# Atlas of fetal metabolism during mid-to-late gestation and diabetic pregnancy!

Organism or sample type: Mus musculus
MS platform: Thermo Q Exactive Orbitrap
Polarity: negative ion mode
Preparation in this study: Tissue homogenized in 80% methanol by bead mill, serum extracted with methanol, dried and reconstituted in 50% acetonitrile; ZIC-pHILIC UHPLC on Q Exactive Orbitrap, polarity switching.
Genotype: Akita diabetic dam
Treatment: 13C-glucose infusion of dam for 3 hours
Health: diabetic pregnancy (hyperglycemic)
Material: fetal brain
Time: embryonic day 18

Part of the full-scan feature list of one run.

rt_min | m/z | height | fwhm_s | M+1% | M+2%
1.94 | 145.086 | 1.2e5 | 12 | - | -
1.94 | 188.038 | 1.2e5 | 9 | - | -
1.94 | 141.091 | 8.6e4 | 18 | - | -
1.94 | 185.027 | 6.4e4 | 46 | - | -
1.94 | 916.971 | 5.7e4 | 18 | - | -
1.94 | 213.076 | 5.2e4 | 18 | - | -
1.94 | 241.107 | 4.5e4 | 18 | - | -
1.99 | 157.086 | 2.3e5 | 15 | - | -
1.99 | 200.128 | 2.1e5 | 12 | - | -
1.99 | 243.159 | 2.0e5 | 12 | - | -
1.99 | 173.081 | 1.9e5 | 15 | - | -
1.99 | 189.112 | 1.8e5 | 12 | - | -
1.99 | 242.139 | 1.8e5 | 9 | - | -
1.99 | 214.144 | 1.8e5 | 9 | - | -
1.99 | 187.096 | 1.3e5 | 21 | - | -
1.99 | 201.112 | 1.3e5 | 27 | - | -
1.99 | 233.102 | 1.2e5 | 12 | - | -
1.99 | 169.086 | 1.1e5 | 15 | - | -
1.99 | 215.092 | 1.1e5 | 12 | - | -
1.99 | 127.075 | 1.0e5 | 24 | - | -
1.99 | 205.107 | 8.4e4 | 12 | - | -
1.99 | 218.048 | 8.1e4 | 15 | - | -
1.99 | 184.097 | 8.1e4 | 12 | - | -
1.99 | 216.123 | 7.9e4 | 9 | - | -
1.99 | 217.107 | 7.8e4 | 18 | - | -
1.99 | 241.144 | 7.3e4 | 21 | - | -
1.99 | 185.081 | 6.6e4 | 36 | - | -
1.99 | 152.070 | 6.6e4 | 24 | - | -
1.99 | 201.076 | 6.3e4 | 47 | - | -
1.99 | 211.097 | 6.1e4 | 15 | - | -
1.99 | 243.123 | 5.9e4 | 15 | - | -
1.99 | 197.081 | 5.8e4 | 24 | - | -
1.99 | 157.049 | 5.7e4 | 337 | - | -
1.99 | 229.107 | 5.7e4 | 9 | - | -
1.99 | 227.092 | 5.5e4 | 34 | - | -
1.99 | 139.006 | 4.6e4 | 104 | - | -
1.99 | 155.070 | 4.2e4 | 15 | - | -
2.04 | 220.064 | 2.2e5 | 18 | - | -
2.04 | 145.049 | 2.1e5 | 44 | - | -
2.04 | 165.054 | 9.2e4 | 22 | - | -
2.04 | 226.108 | 5.3e4 | 30 | - | -
2.04 | 310.129 | 3.4e4 | 28 | - | -
2.09 | 113.023 | 1.2e5 | 31 | - | -
2.09 | 118.049 | 6.0e4 | 57 | - | -
2.09 | 170.100 | 5.9e4 | 71 | - | -
2.09 | 192.060 | 3.5e4 | 34 | - | -
2.09 | 253.086 | 3.3e4 | 264 | - | -
2.09 | 192.049 | 2.4e4 | 34 | - | -
2.14 | 182.991 | 9.7e4 | 78 | - | -
2.14 | 166.076 | 3.3e4 | 47 | - | -
2.14 | 280.208 | 3.1e4 | 37 | - | -
2.14 | 184.951 | 3.0e4 | 44 | - | -
2.14 | 189.075 | 2.7e4 | 92 | - | -
2.14 | 421.167 | 2.0e4 | 105 | - | -
2.19 | 665.300 | 2.3e5 | 16 | 33 | -
2.19 | 178.050 | 2.1e5 | 34 | - | -
2.19 | 91.021 | 1.8e5 | 28 | - | -
2.19 | 242.006 | 1.0e5 | 19 | - | -
2.19 | 237.091 | 9.4e4 | 69 | - | -
2.19 | 158.081 | 8.4e4 | 47 | - | -
2.19 | 116.927 | 8.2e4 | 21 | - | -
2.19 | 126.000 | 7.7e4 | 31 | - | -
2.19 | 184.967 | 6.6e4 | 25 | - | -
2.19 | 206.021 | 6.5e4 | 19 | - | -
2.19 | 143.914 | 6.1e4 | 12 | - | -
2.19 | 194.905 | 4.0e4 | 16 | - | -
2.19 | 182.930 | 3.7e4 | 43 | - | -
2.19 | 173.044 | 2.6e4 | 117 | - | -
2.19 | 271.094 | 2.0e4 | 41 | - | -
2.19 | 103.075 | 2.0e4 | 15 | - | -
2.19 | 161.081 | 1.9e4 | 57 | - | -
2.25 | 171.113 | 3.8e4 | 31 | - | -
2.25 | 231.134 | 2.1e4 | 54 | - | -
2.25 | 164.954 | 2.1e4 | 111 | - | -
2.25 | 160.024 | 2.0e4 | 121 | - | -
2.25 | 788.508 | 1.4e4 | 16 | - | -
2.30 | 296.081 | 8.3e4 | 34 | - | -
2.30 | 275.103 | 3.4e4 | 38 | - | -
2.30 | 188.034 | 3.2e4 | 45 | - | -
2.30 | 182.979 | 3.1e4 | 35 | - | -
2.30 | 166.060 | 2.1e4 | 51 | - | -
2.30 | 160.948 | 1.9e4 | 114 | - | -
2.30 | 93.016 | 1.8e4 | 111 | - | -
2.30 | 114.957 | 1.8e4 | 111 | - | -
2.35 | 361.045 | 5.3e4 | 51 | - | -
2.35 | 149.026 | 5.2e4 | 31 | - | -
2.35 | 232.118 | 4.0e4 | 51 | - | -
2.35 | 77.038 | 2.4e4 | 28 | - | -
2.35 | 185.044 | 2.3e4 | 117 | - | -
2.35 | 72.968 | 1.5e4 | 89 | - | -
2.35 | 187.116 | 1.5e4 | 41 | - | -
2.40 | 176.037 | 2.5e5 | 41 | 10 | -
2.40 | 121.063 | 1.6e5 | 19 | - | -
2.40 | 183.027 | 1.4e5 | 41 | - | -
2.40 | 121.043 | 1.1e5 | 28 | - | -
2.40 | 120.994 | 8.5e4 | 13 | - | -
2.40 | 121.024 | 7.2e4 | 32 | - | -
2.40 | 166.110 | 3.9e4 | 73 | - | -
2.40 | 166.956 | 3.3e4 | 95 | - | -
2.40 | 121.010 | 2.6e4 | 32 | - | -
2.40 | 227.290 | 1.9e4 | 25 | - | -
2.40 | 252.036 | 1.4e4 | 16 | - | -
2.45 | 146.027 | 8.2e4 | 42 | - | -
2.45 | 121.012 | 8.2e4 | 25 | - | -
2.45 | 304.078 | 6.7e4 | 32 | - | -
2.45 | 727.371 | 6.3e4 | 19 | 41 | -
2.45 | 277.059 | 5.3e4 | 25 | - | -
2.45 | 174.022 | 4.1e4 | 38 | - | -
2.45 | 103.919 | 3.6e4 | 76 | - | -
2.45 | 411.187 | 3.0e4 | 29 | - | -
2.45 | 127.050 | 2.8e4 | 41 | - | -
2.45 | 116.070 | 2.4e4 | 114 | - | -
2.45 | 279.056 | 1.8e4 | 16 | - | -
2.51 | 241.082 | 2.3e5 | 32 | 16 | -
2.51 | 121.040 | 1.2e5 | 44 | - | -
2.51 | 182.955 | 9.3e4 | 49 | - | -
2.51 | 106.942 | 5.0e4 | 73 | - | -
2.51 | 130.930 | 5.0e4 | 41 | - | -
2.51 | 123.901 | 4.3e4 | 45 | - | -
2.51 | 105.934 | 3.7e4 | 42 | - | -
2.51 | 99.007 | 3.6e4 | 73 | - | -
2.51 | 132.866 | 2.6e4 | 44 | - | -
2.51 | 134.864 | 2.2e4 | 23 | - | -
2.51 | 138.940 | 2.2e4 | 114 | - | -
2.51 | 116.933 | 2.1e4 | 29 | - | -
2.51 | 166.047 | 2.0e4 | 48 | - | -
2.51 | 125.899 | 2.0e4 | 45 | - | -
2.51 | 231.086 | 1.6e4 | 26 | - | -
2.51 | 276.054 | 1.4e4 | 35 | - | -
2.56 | 120.992 | 1.2e5 | 38 | - | -
2.56 | 242.982 | 7.8e4 | 42 | - | -
2.56 | 114.935 | 3.7e4 | 32 | - | -
2.56 | 132.928 | 2.1e4 | 51 | - | -
2.56 | 133.086 | 1.6e4 | 23 | - | -
2.56 | 263.064 | 1.6e4 | 23 | - | -
2.61 | 121.039 | 1.4e5 | 16 | - | -
2.61 | 100.021 | 2.9e4 | 45 | - | -
2.61 | 77.013 | 2.0e4 | 93 | - | -
2.61 | 210.007 | 1.7e4 | 19 | - | -
2.66 | 116.958 | 5.6e4 | 322 | - | -
2.66 | 343.062 | 2.5e4 | 79 | - | -
2.66 | 126.055 | 2.5e4 | 82 | - | -
2.66 | 173.956 | 2.4e4 | 92 | - | -
2.66 | 197.022 | 2.3e4 | 29 | - | -
2.66 | 107.933 | 1.7e4 | 29 | - | -
2.66 | 226.953 | 1.6e4 | 108 | - | -
2.66 | 208.934 | 1.6e4 | 67 | - | -
2.72 | 151.050 | 1.7e5 | 26 | 8 | -
2.72 | 206.046 | 1.3e5 | 120 | - | -
2.72 | 121.064 | 6.5e4 | 29 | - | -
2.72 | 184.967 | 6.4e4 | 41 | - | -
2.72 | 188.938 | 5.8e4 | 92 | - | -
2.72 | 220.935 | 4.1e4 | 111 | - | -
2.72 | 248.079 | 3.1e4 | 67 | - | -
2.72 | 144.011 | 3.1e4 | 42 | - | -
2.72 | 228.931 | 2.7e4 | 67 | - | -
2.72 | 278.114 | 1.9e4 | 51 | - | -
2.72 | 244.905 | 1.3e4 | 16 | - | -
2.77 | 250.036 | 1.2e5 | 117 | - | -
2.77 | 182.896 | 9.8e4 | 29 | - | -
2.77 | 122.966 | 8.6e4 | 117 | - | -
2.77 | 290.028 | 4.1e4 | 82 | - | -
2.77 | 182.930 | 3.9e4 | 26 | - | -
2.77 | 199.017 | 3.4e4 | 23 | - | -
2.77 | 312.010 | 3.2e4 | 69 | - | -
2.77 | 272.018 | 2.9e4 | 83 | - | -
2.77 | 232.924 | 2.4e4 | 96 | - | -
2.77 | 188.001 | 2.4e4 | 19 | - | -
2.77 | 355.097 | 2.4e4 | 92 | - | -
2.77 | 211.037 | 2.3e4 | 42 | - | -
2.77 | 320.894 | 2.3e4 | 89 | - | -
2.77 | 228.050 | 2.0e4 | 32 | - | -
2.77 | 266.010 | 1.9e4 | 101 | - | -
2.77 | 88.003 | 1.4e4 | 73 | - | -
2.83 | 172.957 | 2.2e5 | 89 | - | -
2.83 | 113.034 | 1.3e5 | 29 | - | -
2.83 | 177.021 | 1.2e5 | 32 | - | -
2.83 | 217.118 | 5.8e4 | 42 | - | -
2.83 | 137.034 | 4.7e4 | 45 | - | -
2.83 | 377.141 | 3.9e4 | 114 | - | -
2.83 | 140.977 | 3.4e4 | 95 | - | -
2.83 | 166.030 | 2.9e4 | 57 | - | -
2.83 | 215.046 | 2.7e4 | 95 | - | -
2.83 | 151.006 | 2.5e4 | 35 | - | -
2.83 | 206.949 | 2.0e4 | 85 | - | -
2.83 | 316.044 | 1.6e4 | 42 | - | -
2.83 | 158.027 | 1.6e4 | 29 | - | -
2.83 | 277.119 | 1.3e4 | 35 | - | -
2.88 | 204.912 | 2.9e4 | 83 | - | -
2.88 | 172.060 | 2.1e4 | 89 | - | -
2.88 | 659.246 | 1.9e4 | 63 | - | -
2.88 | 235.953 | 1.8e4 | 73 | - | -
2.88 | 174.953 | 1.7e4 | 76 | - | -
2.88 | 175.060 | 1.5e4 | 73 | - | -
2.88 | 210.043 | 1.5e4 | 35 | - | -
2.93 | 182.956 | 9.8e4 | 70 | - | -
2.93 | 187.107 | 3.3e4 | 64 | - | -
2.93 | 133.990 | 3.3e4 | 32 | - | -
2.93 | 119.070 | 3.0e4 | 29 | - | -
2.93 | 166.060 | 2.0e4 | 26 | - | -
2.93 | 134.972 | 1.6e4 | 77 | - | -
2.93 | 392.031 | 1.6e4 | 77 | - | -
2.99 | 197.962 | 6.5e4 | 29 | - | -
2.99 | 192.032 | 5.7e4 | 45 | - | -
2.99 | 158.045 | 3.2e4 | 48 | - | -
2.99 | 164.985 | 3.1e4 | 32 | - | -
2.99 | 713.356 | 3.0e4 | 19 | - | -
2.99 | 229.144 | 2.8e4 | 67 | - | -
2.99 | 284.088 | 2.6e4 | 35 | - | -
2.99 | 167.045 | 1.9e4 | 35 | - | -
2.99 | 199.959 | 1.6e4 | 19 | - | -
2.99 | 219.939 | 1.4e4 | 35 | - | -
2.99 | 327.232 | 1.3e4 | 19 | - | -
2.99 | 257.239 | 1.3e4 | 22 | - | -
3.04 | 115.039 | 1.7e5 | 48 | - | -
3.04 | 227.066 | 1.5e5 | 29 | - | -
3.04 | 290.062 | 4.3e4 | 29 | - | -
3.04 | 184.895 | 4.1e4 | 48 | - | -
3.04 | 182.996 | 3.5e4 | 80 | - | -
3.04 | 184.952 | 3.0e4 | 111 | - | -
3.04 | 152.045 | 2.7e4 | 38 | - | -
3.04 | 263.043 | 2.5e4 | 26 | - | -
3.04 | 445.077 | 2.5e4 | 26 | - | -
3.04 | 460.192 | 1.8e4 | 22 | - | -
3.04 | 397.171 | 1.8e4 | 22 | - | -
3.04 | 203.001 | 1.7e4 | 19 | - | -
3.04 | 249.049 | 1.6e4 | 22 | - | -
3.04 | 129.999 | 1.5e4 | 105 | - | -
3.04 | 390.096 | 1.4e4 | 16 | - | -
3.09 | 704.392 | 9.3e4 | 26 | 46 | -
3.09 | 184.967 | 6.1e4 | 105 | - | -
3.09 | 252.087 | 5.8e4 | 41 | - | -
3.09 | 218.185 | 4.5e4 | 16 | - | -
3.09 | 223.075 | 4.3e4 | 45 | - | -
3.09 | 222.076 | 3.5e4 | 44 | - | -
3.09 | 310.115 | 2.7e4 | 35 | - | -
3.09 | 261.043 | 2.3e4 | 41 | - | -
3.09 | 281.089 | 2.3e4 | 38 | - | -
3.09 | 314.135 | 1.5e4 | 35 | - | -
3.09 | 225.087 | 1.4e4 | 74 | - | -
3.14 | 446.177 | 1.0e5 | 29 | 21 | -
3.14 | 436.113 | 6.3e4 | 32 | - | -
3.14 | 218.067 | 4.1e4 | 19 | - | -
3.14 | 254.079 | 4.0e4 | 35 | - | -
3.14 | 111.007 | 2.8e4 | 42 | - | -
3.14 | 381.133 | 2.2e4 | 29 | - | -
3.14 | 390.968 | 2.1e4 | 45 | - | -
3.14 | 136.990 | 2.0e4 | 92 | - | -
3.14 | 325.106 | 1.7e4 | 35 | - | -
3.14 | 256.077 | 1.5e4 | 22 | - | -
3.14 | 255.097 | 1.4e4 | 38 | - | -
3.20 | 281.098 | 1.7e5 | 38 | 12 | -
3.20 | 182.955 | 9.7e4 | 121 | - | -
3.20 | 163.070 | 8.3e4 | 41 | - | -
3.20 | 149.045 | 6.2e4 | 35 | - | -
3.20 | 218.189 | 5.9e4 | 16 | - | -
3.20 | 255.088 | 4.2e4 | 45 | - | -
3.20 | 259.014 | 3.2e4 | 45 | - | -
3.20 | 162.067 | 2.9e4 | 61 | - | -
3.20 | 256.058 | 2.5e4 | 41 | - | -
3.20 | 179.034 | 2.4e4 | 35 | - | -
3.20 | 200.002 | 1.8e4 | 105 | - | -
3.20 | 218.121 | 1.7e4 | 16 | - | -
3.20 | 228.069 | 1.6e4 | 22 | - | -
3.20 | 244.099 | 1.6e4 | 41 | - | -
3.25 | 240.084 | 2.1e5 | 45 | 10 | -
3.25 | 392.068 | 1.8e5 | 32 | 14 | -
3.25 | 218.091 | 5.3e4 | 45 | - | -
3.25 | 215.066 | 4.2e4 | 48 | - | -
3.25 | 451.172 | 3.0e4 | 38 | - | -
3.25 | 182.045 | 2.9e4 | 32 | - | -
3.25 | 215.103 | 2.3e4 | 54 | - | -
3.25 | 233.076 | 1.9e4 | 22 | - | -
3.25 | 297.916 | 1.7e4 | 73 | - | -
3.25 | 171.076 | 1.4e4 | 95 | - | -
3.25 | 218.081 | 1.3e4 | 29 | - | -
3.31 | 322.076 | 1.2e5 | 41 | - | -
3.31 | 132.011 | 1.1e5 | 38 | - | -
3.31 | 163.017 | 8.6e4 | 25 | - | -
3.31 | 429.190 | 7.2e4 | 41 | 22 | -
3.31 | 262.067 | 5.8e4 | 45 | - | -
3.31 | 298.913 | 5.6e4 | 105 | - | -
3.31 | 309.112 | 4.2e4 | 51 | - | -
3.31 | 321.080 | 3.3e4 | 38 | - | -
3.31 | 456.234 | 3.0e4 | 35 | - | -
3.31 | 208.027 | 2.4e4 | 29 | - | -
3.31 | 445.199 | 2.1e4 | 32 | - | -
3.31 | 438.110 | 2.0e4 | 25 | - | -
3.31 | 237.054 | 1.7e4 | 22 | - | -
3.31 | 136.006 | 1.6e4 | 19 | - | -
3.31 | 411.089 | 1.6e4 | 54 | - | -
3.31 | 195.032 | 1.4e4 | 22 | - | -
3.36 | 212.001 | 1.9e5 | 19 | - | -
3.36 | 400.053 | 9.0e4 | 38 | 16 | -
3.36 | 218.018 | 6.0e4 | 48 | - | -
3.36 | 459.195 | 2.4e4 | 38 | - | -
3.36 | 197.957 | 2.4e4 | 96 | - | -
3.36 | 219.100 | 2.3e4 | 35 | - | -
3.36 | 399.057 | 2.2e4 | 35 | - | -
3.36 | 151.011 | 2.1e4 | 22 | - | -
3.36 | 110.988 | 2.0e4 | 19 | - | -
3.36 | 236.004 | 1.8e4 | 61 | - | -
3.36 | 207.086 | 1.6e4 | 29 | - | -
3.36 | 485.199 | 1.6e4 | 13 | - | -
3.36 | 218.058 | 1.6e4 | 41 | - | -
3.36 | 111.031 | 1.4e4 | 13 | - | -
3.36 | 422.035 | 1.4e4 | 45 | - | -
3.36 | 358.879 | 1.4e4 | 42 | - | -
3.41 | 243.134 | 4.5e4 | 96 | - | -
3.41 | 218.094 | 4.4e4 | 51 | - | -
3.41 | 146.081 | 3.7e4 | 45 | - | -
3.41 | 221.029 | 1.8e4 | 29 | - | -
3.46 | 188.055 | 7.4e4 | 41 | - | -
3.46 | 88.039 | 7.1e4 | 57 | - | -
3.46 | 266.089 | 5.9e4 | 32 | - | -
3.46 | 180.040 | 5.5e4 | 38 | - | -
3.46 | 218.138 | 4.9e4 | 25 | - | -
3.46 | 257.077 | 3.9e4 | 35 | - | -
3.46 | 184.953 | 2.5e4 | 83 | - | -
3.46 | 409.182 | 2.4e4 | 22 | - | -
3.46 | 410.041 | 2.0e4 | 86 | - | -
3.46 | 280.902 | 1.5e4 | 76 | - | -
3.52 | 180.032 | 1.1e5 | 48 | - | -
3.52 | 191.074 | 7.8e4 | 45 | - | -
3.52 | 144.029 | 6.7e4 | 42 | - | -
3.52 | 218.069 | 4.6e4 | 32 | - | -
3.52 | 256.093 | 3.8e4 | 35 | - | -
3.52 | 243.080 | 3.2e4 | 48 | - | -
3.52 | 165.055 | 3.0e4 | 38 | - | -
3.52 | 166.071 | 2.4e4 | 26 | - | -
3.52 | 344.145 | 1.9e4 | 67 | - | -
3.52 | 133.060 | 1.8e4 | 25 | - | -
3.52 | 275.068 | 1.4e4 | 16 | - | -
3.57 | 408.114 | 7.4e4 | 25 | - | -
3.57 | 111.007 | 4.9e4 | 57 | - | -
3.57 | 394.091 | 4.3e4 | 22 | - | -
3.57 | 218.063 | 1.7e4 | 22 | - | -
3.57 | 122.023 | 1.5e4 | 64 | - | -
3.57 | 100.039 | 1.4e4 | 90 | - | -
3.62 | 193.081 | 1.2e5 | 45 | - | -
3.62 | 183.030 | 1.1e5 | 16 | - | -
3.62 | 198.953 | 8.8e4 | 124 | - | -
3.62 | 166.039 | 8.0e4 | 16 | - | -
3.62 | 181.026 | 5.8e4 | 42 | - | -
3.62 | 144.065 | 4.1e4 | 48 | - | -
3.62 | 192.078 | 3.8e4 | 38 | - | -
3.62 | 227.991 | 3.3e4 | 26 | - | -
3.62 | 400.091 | 2.9e4 | 45 | - | -
3.62 | 110.974 | 2.6e4 | 16 | - | -
3.62 | 185.012 | 2.3e4 | 48 | - | -
3.62 | 407.110 | 2.3e4 | 22 | - | -
3.62 | 120.995 | 1.9e4 | 35 | - | -
3.62 | 161.081 | 1.8e4 | 42 | - | -
3.62 | 378.010 | 1.8e4 | 16 | - | -
3.62 | 275.934 | 1.6e4 | 83 | - | -
3.62 | 250.978 | 1.4e4 | 16 | - | -
3.68 | 379.014 | 1.7e5 | 29 | 14 | -
3.68 | 187.999 | 1.4e5 | 29 | - | -
3.68 | 166.075 | 1.1e5 | 35 | - | -
3.68 | 377.105 | 7.9e4 | 32 | - | -
3.68 | 167.016 | 4.8e4 | 16 | - | -
3.68 | 355.024 | 4.7e4 | 19 | - | -
3.68 | 370.954 | 2.9e4 | 29 | - | -
3.68 | 443.955 | 2.7e4 | 16 | - | -
3.68 | 100.003 | 2.7e4 | 29 | - | -
3.68 | 461.966 | 2.6e4 | 23 | - | -
3.68 | 112.039 | 2.5e4 | 121 | - | -
3.68 | 301.072 | 2.4e4 | 13 | - | -
3.68 | 489.101 | 2.3e4 | 16 | - | -
3.68 | 357.096 | 2.3e4 | 19 | - | -
3.68 | 371.035 | 1.9e4 | 29 | - | -
3.68 | 174.055 | 1.9e4 | 23 | - | -
3.68 | 167.014 | 1.7e4 | 22 | - | -
3.68 | 326.124 | 1.7e4 | 32 | - | -
3.68 | 250.000 | 1.7e4 | 23 | - | -
3.73 | 182.935 | 1.1e5 | 22 | - | -
3.73 | 190.017 | 9.6e4 | 38 | - | -
3.73 | 142.049 | 3.8e4 | 158 | - | -
3.73 | 210.985 | 3.7e4 | 48 | - | -
3.73 | 170.019 | 2.4e4 | 32 | - | -
3.73 | 72.992 | 2.2e4 | 42 | - | -
3.73 | 383.112 | 2.2e4 | 19 | - | -
3.73 | 138.986 | 2.2e4 | 108 | - | -
3.73 | 218.141 | 2.0e4 | 32 | - | -
3.73 | 306.026 | 1.7e4 | 19 | - | -
3.73 | 257.924 | 1.7e4 | 89 | - | -
3.73 | 203.103 | 1.6e4 | 19 | - | -
3.78 | 339.982 | 2.3e5 | 29 | 10 | 11
3.78 | 216.087 | 1.2e5 | 42 | - | -
3.78 | 79.955 | 1.1e5 | 26 | - | -
3.78 | 165.960 | 9.9e4 | 19 | - | -
3.78 | 105.045 | 7.2e4 | 29 | - | -
3.78 | 258.920 | 6.7e4 | 102 | - | -
3.78 | 147.065 | 3.8e4 | 45 | - | -
3.78 | 340.033 | 3.1e4 | 29 | - | -
3.78 | 251.078 | 2.9e4 | 38 | - | -
3.78 | 74.023 | 2.8e4 | 45 | - | -
3.78 | 203.031 | 2.8e4 | 19 | - | -
3.78 | 355.060 | 1.9e4 | 26 | - | -
3.78 | 94.991 | 1.6e4 | 64 | - | -
